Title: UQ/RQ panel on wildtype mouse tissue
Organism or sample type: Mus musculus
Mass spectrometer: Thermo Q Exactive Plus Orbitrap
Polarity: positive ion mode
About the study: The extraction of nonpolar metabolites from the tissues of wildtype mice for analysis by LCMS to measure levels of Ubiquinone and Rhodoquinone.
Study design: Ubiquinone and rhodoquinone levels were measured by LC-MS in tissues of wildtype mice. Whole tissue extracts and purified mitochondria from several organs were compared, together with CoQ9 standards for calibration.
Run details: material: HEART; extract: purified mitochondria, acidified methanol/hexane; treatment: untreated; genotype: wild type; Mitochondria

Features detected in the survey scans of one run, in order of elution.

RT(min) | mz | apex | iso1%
9.79 | 751.539 | 2.0e4 | -
9.79 | 753.556 | 1.6e4 | -
9.79 | 607.557 | 3.0e4 | -
9.79 | 898.493 | 2.7e4 | -
9.79 | 855.474 | 2.1e4 | -
9.79 | 602.523 | 1.9e4 | -
9.79 | 969.489 | 1.7e4 | -
9.79 | 873.631 | 1.6e4 | -
9.79 | 756.556 | 2.0e4 | -
9.79 | 964.538 | 1.9e4 | 77
9.79 | 950.541 | 1.9e4 | -
9.79 | 938.526 | 1.8e4 | -
9.80 | 920.492 | 3.3e4 | -
9.80 | 654.553 | 2.1e4 | -
9.80 | 830.669 | 2.0e4 | -
9.80 | 826.665 | 3.1e4 | -
9.80 | 883.461 | 2.7e4 | -
9.80 | 899.503 | 2.6e4 | -
9.80 | 824.600 | 1.5e4 | -
9.80 | 918.483 | 2.0e4 | -
9.80 | 723.502 | 1.7e4 | -
9.80 | 980.477 | 2.3e4 | -
9.80 | 874.719 | 2.3e4 | -
9.80 | 824.608 | 1.9e4 | -
9.80 | 619.192 | 1.9e4 | -
9.81 | 882.466 | 2.4e4 | -
9.81 | 847.626 | 2.2e4 | -
9.81 | 873.490 | 1.4e4 | -
9.81 | 846.475 | 3.3e4 | -
9.81 | 934.544 | 2.2e4 | -
9.81 | 967.489 | 1.6e4 | -
9.81 | 887.738 | 1.4e4 | -
9.81 | 616.186 | 3.0e4 | 40
9.81 | 820.589 | 1.6e4 | -
9.81 | 797.579 | 1.4e4 | -
9.82 | 866.608 | 2.4e4 | -
9.82 | 979.470 | 2.1e4 | -
9.82 | 921.508 | 1.7e4 | -
9.82 | 931.503 | 2.8e4 | -
9.82 | 842.461 | 2.8e4 | -
9.82 | 807.583 | 2.6e4 | -
9.82 | 868.449 | 2.6e4 | -
9.82 | 600.512 | 2.3e4 | -
9.82 | 779.433 | 1.6e4 | -
9.82 | 870.484 | 1.6e4 | -
9.82 | 936.499 | 1.5e4 | -
9.82 | 844.613 | 3.3e4 | -
9.82 | 900.515 | 3.3e4 | -
9.82 | 826.689 | 2.7e4 | -
9.82 | 827.677 | 1.7e4 | -
9.82 | 722.502 | 1.4e4 | -
9.83 | 872.635 | 3.0e4 | -
9.83 | 898.498 | 2.3e4 | -
9.83 | 884.500 | 1.8e4 | -
9.83 | 924.510 | 1.8e4 | -
9.83 | 975.421 | 1.6e4 | -
9.83 | 914.456 | 1.5e4 | -
9.83 | 842.572 | 3.1e4 | -
9.83 | 803.443 | 2.6e4 | -
9.83 | 796.582 | 2.5e4 | -
9.83 | 724.522 | 2.3e4 | -
9.83 | 829.508 | 1.5e4 | -
9.83 | 927.517 | 2.8e4 | -
9.83 | 826.679 | 2.7e4 | -
9.83 | 918.492 | 1.5e4 | -
9.83 | 930.600 | 1.5e4 | -
9.84 | 835.633 | 2.2e4 | -
9.84 | 872.483 | 2.1e4 | -
9.84 | 832.652 | 2.1e4 | -
9.84 | 883.480 | 1.8e4 | -
9.84 | 752.547 | 1.5e4 | -
9.84 | 999.440 | 1.5e4 | -
9.84 | 982.492 | 2.3e4 | -
9.84 | 896.490 | 2.0e4 | -
9.84 | 843.445 | 2.0e4 | -
9.84 | 848.640 | 1.7e4 | -
9.84 | 645.546 | 1.6e4 | -
9.84 | 903.558 | 2.9e4 | -
9.84 | 801.682 | 2.5e4 | -
9.84 | 866.597 | 2.0e4 | -
9.84 | 758.215 | 1.9e4 | -
9.84 | 868.607 | 1.8e4 | -
9.84 | 965.491 | 1.6e4 | -
9.84 | 948.542 | 1.5e4 | -
9.84 | 908.637 | 1.4e4 | -
9.85 | 979.472 | 2.8e4 | -
9.85 | 947.562 | 2.2e4 | -
9.85 | 882.456 | 2.0e4 | -
9.85 | 854.602 | 1.5e4 | -
9.85 | 907.612 | 3.3e4 | -
9.85 | 978.486 | 2.8e4 | -
9.85 | 960.556 | 2.1e4 | -
9.85 | 872.490 | 2.1e4 | -
9.85 | 793.701 | 2.4e4 | -
9.85 | 898.488 | 1.7e4 | -
9.85 | 961.547 | 1.5e4 | -
9.85 | 880.464 | 2.6e4 | -
9.86 | 843.467 | 2.0e4 | -
9.86 | 796.573 | 1.9e4 | -
9.86 | 931.512 | 2.6e4 | -
